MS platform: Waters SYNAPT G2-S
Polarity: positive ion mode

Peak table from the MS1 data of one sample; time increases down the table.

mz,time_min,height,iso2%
209.1320,4.38,3.9e3,-
254.1177,4.38,3.1e3,-
648.3854,4.38,2.3e3,-
540.2819,4.38,2.0e3,-
518.2295,4.38,1.3e3,-
354.1738,4.38,1.1e3,-
497.2994,4.46,1.5e3,-
483.2793,4.46,1.3e3,-
137.2336,4.46,1.2e3,-
199.1479,4.46,1.2e3,-
360.2729,4.52,5.6e3,-
235.0135,4.52,4.7e3,-
135.0666,4.52,2.6e3,-
198.9675,4.52,2.1e3,-
165.0675,4.52,1.3e3,-
637.2652,4.59,4.1e3,-
311.0308,4.59,3.2e3,-
181.0097,4.59,2.1e3,-
137.2589,4.59,1.8e3,-
137.3319,4.59,1.6e3,-
625.5161,4.59,1.6e3,-
358.2575,4.59,1.5e3,-
219.0367,4.59,1.4e3,-
812.5377,4.59,1.2e3,-
836.5389,4.59,1.0e3,-
212.9574,4.67,3.4e3,-
531.1887,4.67,2.2e3,-
599.5027,4.67,2.0e3,-
137.1527,4.67,1.7e3,-
731.1307,4.67,1.5e3,-
137.3254,4.67,1.4e3,-
196.9834,4.67,1.3e3,-
808.5095,4.67,1.3e3,-
429.3292,4.67,1.2e3,-
624.3141,4.67,1.2e3,-
567.3305,4.67,1.2e3,-
274.2014,4.67,1.1e3,-
602.2627,4.73,6.7e3,-
381.2501,4.73,4.7e3,-
586.2670,4.73,2.9e3,-
293.0737,4.73,2.3e3,-
409.2813,4.73,2.0e3,-
175.0019,4.73,1.4e3,-
465.3449,4.73,8.7e2,-
309.0477,4.81,4.9e3,-
592.2601,4.81,2.1e3,-
122.0238,4.81,2.0e3,-
271.0926,4.81,1.7e3,-
528.3096,4.81,9.9e2,-
430.3866,4.81,9.8e2,-
458.4703,4.87,3.0e3,-
608.2370,4.87,2.8e3,-
201.1234,4.87,2.4e3,-
460.2813,4.87,1.4e3,-
688.2027,4.87,1.1e3,-
282.2789,4.87,1.1e3,-
176.1283,4.95,3.0e3,-
594.2808,4.95,2.7e3,-
213.1233,4.95,2.7e3,-
240.2682,4.95,2.7e3,-
572.2866,4.95,1.9e3,-
595.2834,4.95,1.9e3,-
228.1015,4.95,1.8e3,-
371.3253,4.95,1.4e3,-
348.3249,4.95,1.4e3,-
661.2571,4.95,1.3e3,-
177.1123,4.95,1.2e3,-
253.1912,4.95,1.1e3,-
388.3915,4.95,9.2e2,-
721.5031,5.01,6.9e3,-
268.2630,5.01,6.0e3,-
155.0816,5.01,5.1e3,-
580.3031,5.01,4.6e3,-
187.1083,5.01,3.2e3,-
572.3641,5.01,2.8e3,-
196.1117,5.01,1.6e3,-
291.0480,5.01,1.6e3,-
212.1069,5.01,1.6e3,-
752.2310,5.01,1.4e3,-
285.3341,5.01,1.4e3,-
550.2920,5.01,7.5e2,-
563.2636,5.07,3.2e3,-
616.3892,5.07,2.8e3,-
324.3253,5.07,2.8e3,-
760.5867,5.07,2.2e3,-
388.1097,5.07,1.6e3,-
139.0980,5.16,5.0e3,-
552.2707,5.16,4.5e3,-
302.1952,5.16,3.5e3,-
336.0698,5.16,3.3e3,-
663.4508,5.16,3.3e3,-
786.5961,5.16,3.2e3,-
784.5790,5.16,2.5e3,-
548.3648,5.16,1.9e3,-
622.3087,5.16,1.7e3,-
135.0302,5.16,1.7e3,-
431.2745,5.16,1.6e3,-
478.2606,5.16,1.5e3,-
652.4116,5.16,1.4e3,-
756.5502,5.16,1.4e3,-
243.9437,5.16,1.4e3,-
480.3394,5.16,1.3e3,-
206.1172,5.16,1.3e3,-
556.3004,5.16,1.2e3,-
159.1169,5.16,1.1e3,-
112.8961,5.16,1.0e3,-
171.1157,5.16,9.9e2,-
696.4350,5.16,8.2e2,-
243.1337,5.22,7.4e3,-
173.0708,5.22,6.7e3,-
209.1536,5.22,5.9e3,-
782.5669,5.22,5.7e3,-
297.1227,5.22,5.1e3,-
194.0674,5.22,4.4e3,-
315.1336,5.22,4.3e3,-
268.1039,5.22,4.2e3,-
207.1129,5.22,4.0e3,-
660.4135,5.22,3.9e3,-
125.0710,5.22,3.5e3,-
165.1021,5.22,3.1e3,-
574.3155,5.22,3.1e3,-
310.2010,5.22,3.0e3,-
347.1839,5.22,3.0e3,-
578.2868,5.22,2.9e3,-
195.1130,5.22,2.8e3,-
640.4002,5.22,2.7e3,-
285.0981,5.22,2.6e3,-
314.1491,5.22,2.4e3,-
250.0933,5.22,2.1e3,-
113.0346,5.22,2.0e3,-
186.1054,5.22,2.0e3,-
132.0810,5.22,2.0e3,-
149.0456,5.22,2.0e3,-
297.2168,5.22,1.7e3,-
311.2361,5.22,1.7e3,-
602.3484,5.22,1.6e3,-
810.5941,5.22,1.6e3,-
341.0171,5.22,1.4e3,-
503.1050,5.22,1.4e3,-
353.2460,5.22,1.4e3,-
247.0945,5.22,1.4e3,-
551.5026,5.22,1.3e3,-
356.0697,5.22,1.3e3,-
732.5465,5.22,1.3e3,-
465.2368,5.22,1.3e3,-
197.1295,5.22,1.1e3,-
551.3281,5.22,1.1e3,-
204.1124,5.22,9.3e2,-
517.2133,5.30,7.2e3,-
508.3004,5.30,5.6e3,-
835.2374,5.30,5.4e3,-
399.1267,5.30,4.7e3,-
173.0922,5.30,4.4e3,-
760.5765,5.30,4.3e3,-
530.3024,5.30,3.3e3,-
120.0808,5.30,2.8e3,-
429.0874,5.30,2.3e3,-
486.3128,5.30,2.3e3,-
308.1850,5.30,2.3e3,-
226.1436,5.30,2.1e3,-
252.1705,5.30,2.0e3,-
614.3086,5.30,1.9e3,-
612.2936,5.30,1.9e3,-
137.0711,5.30,1.8e3,-
447.2496,5.30,1.8e3,-
230.0957,5.30,1.8e3,-
201.1115,5.30,1.8e3,-
246.1807,5.30,1.7e3,-
482.2822,5.30,1.6e3,-
109.0760,5.30,1.5e3,-
385.1721,5.30,1.4e3,-
269.2664,5.30,1.3e3,-
291.1607,5.30,1.3e3,-
301.2158,5.30,1.1e3,-
282.0511,5.30,9.5e2,-
594.2078,5.30,8.8e2,-
359.2585,5.30,7.3e2,-
563.3265,5.36,4.9e3,-
528.2706,5.36,4.7e3,-
475.2198,5.36,3.9e3,-
330.2269,5.36,3.5e3,-
751.2289,5.36,3.2e3,-
564.2676,5.36,3.2e3,-
296.2943,5.36,2.9e3,-
441.2383,5.36,2.8e3,-
584.2350,5.36,2.7e3,-
106.0501,5.36,2.7e3,-
343.2946,5.36,2.5e3,-
568.2642,5.36,2.2e3,-
322.2120,5.36,1.9e3,-
824.5525,5.36,1.8e3,-
427.3881,5.36,1.6e3,-
184.1699,5.36,1.6e3,-
328.2109,5.36,1.3e3,-
780.5439,5.36,1.3e3,-
416.2998,5.36,1.2e3,-
163.1087,5.36,1.1e3,-
678.3541,5.36,1.1e3,-
184.1805,5.36,9.5e2,-
637.3208,5.36,8.3e2,-
